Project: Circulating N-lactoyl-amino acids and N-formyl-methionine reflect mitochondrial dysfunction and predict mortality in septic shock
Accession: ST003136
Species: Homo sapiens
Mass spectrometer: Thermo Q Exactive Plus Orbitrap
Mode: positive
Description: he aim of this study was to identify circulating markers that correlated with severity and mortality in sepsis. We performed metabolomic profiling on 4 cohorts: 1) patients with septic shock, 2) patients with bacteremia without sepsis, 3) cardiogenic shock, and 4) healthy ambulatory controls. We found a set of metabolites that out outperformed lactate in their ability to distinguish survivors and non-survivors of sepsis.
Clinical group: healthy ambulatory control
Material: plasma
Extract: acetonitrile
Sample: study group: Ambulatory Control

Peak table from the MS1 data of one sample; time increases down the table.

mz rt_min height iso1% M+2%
392.095 4.46 5.5e4 - -
97.065 4.46 5.4e4 - -
193.064 4.46 4.6e4 - -
145.076 4.46 4.1e4 - -
85.076 4.46 3.2e4 - -
495.236 4.46 3.1e4 - -
244.108 4.46 3.0e4 - -
255.134 4.48 1.6e5 - -
237.123 4.48 1.4e5 - -
186.112 4.48 1.3e5 - -
353.191 4.48 1.0e5 - -
369.224 4.48 7.6e4 - -
198.974 4.48 7.2e4 - -
324.080 4.48 4.5e4 - -
117.102 4.48 4.0e4 - -
120.066 4.48 4.0e4 - -
204.087 4.50 4.8e5 8 -
72.081 4.50 3.5e5 - -
277.116 4.50 3.2e5 14 -
162.076 4.50 3.0e5 - -
206.040 4.50 2.2e5 - -
186.076 4.50 2.0e5 - -
192.123 4.50 1.9e5 - -
138.055 4.50 1.6e5 - -
129.102 4.50 1.4e5 - -
192.102 4.50 1.2e5 - -
415.114 4.50 8.5e4 - -
293.090 4.50 8.4e4 - -
126.055 4.50 6.6e4 - -
171.076 4.50 4.7e4 - -
263.998 4.50 4.6e4 - -
175.058 4.52 8.0e5 6 -
168.063 4.52 6.9e5 - -
260.053 4.52 4.5e5 9 -
184.058 4.52 2.7e5 - -
121.040 4.52 2.0e5 - -
191.081 4.52 1.5e5 - -
147.022 4.52 9.1e4 - -
188.049 4.52 7.2e4 - -
327.983 4.52 6.9e4 - -
